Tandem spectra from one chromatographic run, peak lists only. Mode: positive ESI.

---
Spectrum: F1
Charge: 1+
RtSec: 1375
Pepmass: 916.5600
mzs: [337.023,393.086,525.179,581.242,637.305]
intensities: [2,7,23,100,30]

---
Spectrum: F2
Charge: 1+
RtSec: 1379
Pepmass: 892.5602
mzs: [256.263,337.024,393.086,525.180,581.243,637.306]
intensities: [13,2,7,22,100,32]

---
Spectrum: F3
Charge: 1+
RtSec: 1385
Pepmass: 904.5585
mzs: [268.263,337.023,393.086,525.179,581.242,637.305]
intensities: [3,3,7,23,100,32]

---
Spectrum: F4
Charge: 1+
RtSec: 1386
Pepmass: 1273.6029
mzs: [469.184,525.218,581.319,637.362]
intensities: [3,18,44,100]

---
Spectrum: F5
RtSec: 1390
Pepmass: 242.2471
mzs: [66.929,71.087,73.012,88.053,102.048,113.966,116.054,128.166,158.178,169.180,182.198,183.001,184.141,189.182,196.122,199.248,200.144,201.073,206.220,207.198,210.260,215.098,224.192,225.203]
intensities: [2,4,5,13,6,5,4,3,7,6,3,7,20,3,2,3,13,4,14,11,4,11,58,100]

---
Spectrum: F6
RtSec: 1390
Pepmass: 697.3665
mzs: [101.855,116.926,126.119,213.080,253.299,296.857,306.713,486.195,521.066,525.179,577.516,581.243,599.495,637.305,659.288]
intensities: [3,3,3,3,3,3,3,3,3,14,5,100,4,64,11]

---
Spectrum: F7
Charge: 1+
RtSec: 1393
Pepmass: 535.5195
mzs: [245.262,256.238,263.295,268.256,280.247,281.125,503.241,517.569,518.508,519.188]
intensities: [6,13,8,26,100,4,5,8,3,6]

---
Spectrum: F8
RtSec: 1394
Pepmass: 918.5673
mzs: [280.219,281.202,581.327,582.292,583.279,637.393,638.375,639.329,639.940]
intensities: [5,5,2,5,4,31,99,100,3]

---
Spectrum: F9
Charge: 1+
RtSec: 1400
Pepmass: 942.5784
mzs: [337.023,393.086,525.180,581.242,637.305]
intensities: [2,7,23,100,28]

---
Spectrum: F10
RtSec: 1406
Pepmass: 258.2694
mzs: [74.083,83.082,84.998,86.004,88.015,89.077,100.057,102.042,103.087,112.096,116.046,117.034,118.096,122.069,130.030,131.027,135.015,144.039,145.140,149.138,151.151,159.155,160.089,192.161,199.049,215.232,220.143,240.163]
intensities: [6,8,5,7,100,38,8,64,16,5,47,9,4,5,4,20,4,8,7,4,4,16,5,5,8,6,8,10]

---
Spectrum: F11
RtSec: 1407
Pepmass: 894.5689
mzs: [582.315,583.332,637.366,638.385,639.352]
intensities: [3,4,25,87,100]

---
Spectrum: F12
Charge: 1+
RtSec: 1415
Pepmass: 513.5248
mzs: [94.894,170.196,256.263,257.267,258.270,318.387]
intensities: [3,2,53,100,47,2]

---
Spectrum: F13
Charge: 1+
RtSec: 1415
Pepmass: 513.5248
mzs: [256.298,257.277,258.273]
intensities: [51,100,55]

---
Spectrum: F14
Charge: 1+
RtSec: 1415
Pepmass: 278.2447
mzs: [103.044,115.931,122.002,157.859,170.817,171.805,172.218,201.044,251.318,267.335,278.248]
intensities: [8,8,9,9,10,9,9,13,8,9,100]

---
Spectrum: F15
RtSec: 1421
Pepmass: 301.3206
mzs: [69.017,165.102,175.175,189.223,217.187,227.247,243.094,248.296,284.258]
intensities: [4,2,8,3,15,6,4,14,100]

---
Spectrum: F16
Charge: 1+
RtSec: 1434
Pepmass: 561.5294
mzs: [184.167,207.070,210.270,222.163,236.146,255.103,256.293,271.223,289.248,294.308,306.284,307.177,311.175,352.393,393.307,443.310,459.370,461.341,473.725,477.465,487.541,502.517,503.411,515.589,518.407,525.533,543.536,544.462]
intensities: [3,3,4,3,4,3,9,10,15,9,100,6,3,4,3,4,2,4,4,3,7,5,18,3,2,3,20,15]

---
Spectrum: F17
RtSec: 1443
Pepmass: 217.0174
mzs: [111.130,133.173,147.115,155.054,155.927,157.036,161.052,173.022,175.195,199.069,209.166]
intensities: [9,13,3,15,11,57,38,100,8,73,4]

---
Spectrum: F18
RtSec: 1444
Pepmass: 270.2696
mzs: [85.010,122.045,122.993,143.187,149.111,187.102,200.168,207.142,217.224,235.237,252.210,253.215,261.290]
intensities: [3,4,2,2,3,4,3,3,6,35,40,100,3]

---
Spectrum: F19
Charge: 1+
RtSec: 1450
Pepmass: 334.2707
mzs: [304.261,334.271]
intensities: [100,22]

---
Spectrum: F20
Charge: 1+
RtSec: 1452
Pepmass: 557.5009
mzs: [181.061,274.284,290.184,291.269,312.286,345.229,347.240,363.245,369.263,379.331,403.308,441.405,460.436,473.210,481.409,483.418,494.402,497.506,499.454,500.582,512.664,521.973,522.739,523.627,527.845,539.513,540.581,549.299]
intensities: [14,11,100,14,10,15,11,22,22,13,10,12,11,24,15,14,12,39,57,14,20,12,22,21,15,97,100,28]

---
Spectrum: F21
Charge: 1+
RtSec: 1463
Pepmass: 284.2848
mzs: [128.086,129.088,136.069,150.151,151.185,156.156,157.132,178.055,183.883,185.147,200.173,214.252,247.237,248.262,249.272,266.284,267.257]
intensities: [2,3,2,3,2,2,3,2,2,3,3,3,4,23,48,40,100]

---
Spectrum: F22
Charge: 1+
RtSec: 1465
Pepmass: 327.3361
mzs: [98.984,99.984,127.130,174.992,202.154,275.017]
intensities: [100,14,15,25,17,16]

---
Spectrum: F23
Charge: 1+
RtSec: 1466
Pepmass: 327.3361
mzs: [97.097,105.040,123.015,139.139,153.172,175.119,193.192,195.175,197.042,199.223,201.168,207.014,209.085,218.177,221.131,225.250,233.246,251.036,253.163,255.122,267.296,271.202,281.333,282.287,291.274,297.270,300.177,309.353]
intensities: [4,6,6,3,5,18,4,3,9,7,10,8,12,4,17,5,5,100,9,7,17,12,14,32,15,7,3,70]

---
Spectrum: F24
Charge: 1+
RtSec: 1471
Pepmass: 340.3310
mzs: [135.125,139.134,163.156,171.949,183.039,192.218,193.233,195.210,212.230,235.256,242.126,248.195,257.092,259.264,270.112,273.315,280.291,282.198,296.308,309.333,310.371,312.377,322.290,323.361,325.095]
intensities: [2,4,2,3,3,4,7,2,6,3,2,3,2,3,4,5,13,4,3,5,8,100,73,9,8]

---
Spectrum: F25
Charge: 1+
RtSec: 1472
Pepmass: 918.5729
mzs: [282.279,337.023,393.086,525.180,581.242,637.305]
intensities: [2,3,8,27,100,27]

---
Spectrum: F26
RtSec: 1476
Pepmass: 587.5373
mzs: [271.215,282.298,289.277,305.297,306.231,311.225,325.367,360.059,370.319,373.275,385.239,405.318,420.435,446.436,447.388,499.431,502.382,503.243,513.327,525.547,526.461,527.506,529.392,531.162,543.392,545.219,569.370,570.446]
intensities: [11,36,18,19,100,5,5,9,7,5,5,5,4,28,13,7,7,6,8,5,9,16,12,5,9,8,49,18]

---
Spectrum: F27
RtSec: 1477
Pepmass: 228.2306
mzs: [111.131,113.062,114.039,115.069,125.059,128.066,129.144,137.077,143.050,144.091,151.025,158.095,169.138,185.219,191.152,193.132,199.088,210.241,211.217]
intensities: [5,2,2,4,5,5,7,2,2,2,2,5,3,5,15,62,3,27,100]

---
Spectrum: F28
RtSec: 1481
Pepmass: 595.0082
mzs: [95.085,109.101,114.091,123.116,128.107,165.164,170.154,179.179,184.170,234.082,245.226,247.243,248.099,257.173,263.237,264.180,265.252,280.263,281.267,282.279,283.284,313.236,313.737,344.193,345.195,346.208,347.212,362.203]
intensities: [4,4,3,2,3,2,3,2,3,5,11,5,9,5,24,6,7,19,2,35,3,77,19,46,6,100,10,9]

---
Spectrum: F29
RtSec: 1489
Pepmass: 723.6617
mzs: [137.992,162.838,167.933,185.077,203.962,217.985,278.153,301.252,301.754,317.751,344.194,441.887,442.394,453.126,500.027,515.571,585.372,599.495,603.533,625.515]
intensities: [6,5,6,7,7,6,6,100,35,5,21,18,8,6,5,6,7,7,12,12]

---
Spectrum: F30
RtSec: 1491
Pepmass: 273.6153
mzs: [149.097,163.136,177.100,244.025,245.149,255.290,256.253,257.217]
intensities: [11,13,6,13,23,20,100,39]

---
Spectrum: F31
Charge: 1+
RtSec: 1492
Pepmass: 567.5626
mzs: [181.078,195.015,239.096,271.220,282.354,283.271,284.318,285.346,323.223,333.220,365.428,369.360,379.422,381.364,393.353,407.387,423.448,435.419,457.523,484.550,495.587,505.407,507.523,508.492,509.492,521.369,522.648,549.564]
intensities: [5,7,7,6,17,81,100,76,5,5,7,6,9,7,5,17,15,8,8,8,12,9,24,5,8,5,5,62]

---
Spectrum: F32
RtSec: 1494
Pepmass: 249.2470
mzs: [81.097,95.053,96.096,108.121,110.138,121.035,122.063,123.060,123.975,135.082,136.089,137.152,138.110,149.157,150.144,151.082,152.177,164.156,165.160,166.133,167.195,178.166,179.207,181.138,191.209,192.152,207.157,221.199]
intensities: [11,23,29,21,10,16,43,13,9,45,87,66,9,33,100,85,25,92,50,19,9,44,63,6,8,40,18,37]

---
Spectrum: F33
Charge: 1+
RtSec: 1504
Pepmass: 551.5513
mzs: [265.231,266.301,270.300,271.286,282.306,283.282,534.520]
intensities: [3,3,54,54,95,100,2]

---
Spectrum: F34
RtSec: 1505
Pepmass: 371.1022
mzs: [106.086,116.968,149.045,189.092,195.036,217.124,223.064,266.999,268.949,268.979,281.051,285.009,299.060,310.310,310.996,335.207,339.038,352.310,355.069]
intensities: [5,9,5,3,38,3,2,60,3,3,11,100,8,5,3,3,3,3,35]

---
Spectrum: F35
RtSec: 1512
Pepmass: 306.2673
mzs: [123.103,135.054,149.110,176.165,177.106,191.212,204.178,205.199,224.188,247.255,250.241,264.222,271.224,288.301,289.268]
intensities: [2,3,2,4,4,3,2,4,2,2,3,3,38,14,100]

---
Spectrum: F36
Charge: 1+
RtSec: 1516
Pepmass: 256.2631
mzs: [84.960,85.951,88.122,95.100,102.100,107.094,110.049,112.934,116.103,121.040,122.953,141.061,149.184,165.123,192.091,196.107,219.211,220.223,228.273,237.291,238.134,239.275]
intensities: [5,5,14,6,27,3,4,11,5,3,8,3,8,20,4,15,6,11,8,5,35,100]

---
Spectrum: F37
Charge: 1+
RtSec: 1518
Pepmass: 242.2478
mzs: [82.966,87.895,94.956,102.110,109.089,109.973,111.038,116.111,132.176,139.057,142.148,143.113,156.108,161.048,172.115,181.146,182.142,184.844,187.138,189.215,196.151,197.199,200.074,205.177,206.179,212.014,224.274,225.234]
intensities: [6,9,12,6,8,4,3,19,4,10,13,12,12,7,10,19,9,7,13,16,5,7,31,8,27,18,87,100]

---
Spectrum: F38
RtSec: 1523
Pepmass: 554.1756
mzs: [270.286,271.260,272.238,282.267,283.251,284.270,285.271,369.451,449.456,535.665,536.476,537.488,538.349]
intensities: [7,18,12,18,28,23,3,8,3,4,34,100,2]

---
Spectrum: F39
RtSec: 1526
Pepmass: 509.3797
mzs: [125.027,165.025,181.091,182.098,184.080,240.115,241.176,249.209,267.207,282.324,368.395,377.261,391.379,407.192,421.414,422.404,435.357,437.440,438.431,445.416,449.435,450.053,453.257,463.545,464.479,473.538,491.413,492.579]
intensities: [6,7,58,9,19,79,13,7,6,48,13,9,7,6,12,8,11,40,8,8,71,8,6,6,7,19,100,34]

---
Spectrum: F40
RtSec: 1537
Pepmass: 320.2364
mzs: [95.130,111.007,123.002,137.118,177.125,179.046,195.098,201.195,205.182,206.164,210.782,215.174,219.204,220.279,224.200,233.277,244.194,245.154,249.230,260.177,264.175,276.266,277.166,279.346,285.271,292.285,302.216,303.305]
intensities: [5,8,7,10,5,10,4,8,5,8,5,6,13,6,12,8,4,6,6,8,7,11,9,12,22,12,68,100]

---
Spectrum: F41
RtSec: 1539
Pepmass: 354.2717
mzs: [95.054,97.027,102.978,123.148,138.084,151.193,154.056,169.085,175.006,181.933,221.193,222.035,226.238,238.220,256.309,267.068,279.251,280.242,285.081,295.337,296.281,302.047,312.245,318.313,319.382,322.358,336.326,337.375]
intensities: [5,6,83,5,7,8,7,5,71,4,5,6,7,6,6,30,6,7,11,22,13,5,10,14,20,9,100,83]

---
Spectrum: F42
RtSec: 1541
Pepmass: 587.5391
mzs: [197.157,282.320,289.258,306.306,367.298,370.282,385.112,440.237,443.486,446.035,447.096,447.835,473.258,489.428,490.478,499.555,502.299,527.410,529.525,530.499,531.298,532.210,543.461,545.348,551.459,552.363,569.545,570.411]
intensities: [9,21,13,41,7,7,7,7,5,21,15,8,5,11,6,8,18,14,10,13,100,6,8,9,11,6,66,17]

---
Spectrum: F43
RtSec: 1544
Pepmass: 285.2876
mzs: [151.156,152.183,229.166,248.258,249.235,250.240,267.263,268.274]
intensities: [2,2,3,15,12,39,19,100]

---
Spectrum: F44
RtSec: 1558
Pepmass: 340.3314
mzs: [114.894,121.096,139.006,149.120,152.024,177.132,178.188,200.107,209.113,227.111,228.120,237.173,238.246,239.086,242.276,255.103,266.267,280.311,296.353,297.185,298.345,299.178,304.813,308.292,309.322,322.365,323.331,325.088]
intensities: [5,3,5,5,4,5,8,9,7,5,9,4,4,7,7,10,46,8,4,4,8,6,11,3,43,100,13,7]

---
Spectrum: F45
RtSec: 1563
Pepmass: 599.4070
mzs: [126.122,128.167,128.953,140.896,163.114,219.174,220.178,220.860,221.181,223.813,234.917,241.754,280.924,449.318,508.020,515.956]
intensities: [3,2,5,2,2,83,100,2,31,2,3,2,2,2,3,3]

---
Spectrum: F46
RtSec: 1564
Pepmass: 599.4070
mzs: [204.137,219.121,220.139,221.148,525.050,526.279,541.520,580.138,581.402,582.481,591.103]
intensities: [3,83,100,40,5,12,3,3,11,24,3]

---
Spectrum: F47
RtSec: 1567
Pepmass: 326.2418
mzs: [81.075,88.101,128.976,142.107,154.049,167.201,175.138,178.209,183.102,211.236,218.168,236.197,239.281,251.081,267.238,268.338,271.016,273.199,283.236,284.293,298.326,308.324,309.346]
intensities: [4,18,3,2,2,3,3,3,6,2,3,3,4,32,6,28,2,3,4,3,36,100,9]

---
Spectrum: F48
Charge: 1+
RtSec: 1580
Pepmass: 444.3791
mzs: [93.978,120.966,142.120,176.992,192.245,217.912,244.838,311.294,365.303,371.152,398.852,420.849,427.251]
intensities: [3,4,3,38,3,3,4,100,5,3,3,3,4]

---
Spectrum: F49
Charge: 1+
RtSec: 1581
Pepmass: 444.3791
mzs: [173.106,176.955,237.246,257.220,258.253,287.235,292.271,311.250,321.355,326.369,327.131,345.345,365.332,370.357,372.389,381.462,384.232,385.296,389.193,397.784,399.286,400.186,402.264,409.390,418.348,426.398,427.391,429.211]
intensities: [2,22,3,7,4,2,2,100,5,5,6,3,5,4,2,3,17,4,3,5,6,3,5,6,3,34,39,16]

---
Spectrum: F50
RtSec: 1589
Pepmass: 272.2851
mzs: [87.091,103.035,117.158,137.130,150.076,202.207,215.105,219.253,227.229,230.178,254.211,255.236]
intensities: [8,55,22,12,8,31,9,27,12,46,31,100]

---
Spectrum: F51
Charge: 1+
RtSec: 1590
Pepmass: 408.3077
mzs: [150.031,220.162,221.171,222.227,248.227,249.230,250.181,266.195,280.729,294.213,326.392,327.347,334.383,348.410,349.164,362.369,363.339,372.386,389.423,390.400,391.452]
intensities: [3,16,100,19,7,22,88,67,3,9,8,16,8,11,4,72,61,3,3,37,21]

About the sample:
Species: Homo sapiens
Instrument: LTQ Orbitrap Velos
Treatment: MERS-CoV delta16 mutant infection
Method: lipidomics, positive mode
Material: Calu-3 2B4 cells
Time: 7 hours
Dataset: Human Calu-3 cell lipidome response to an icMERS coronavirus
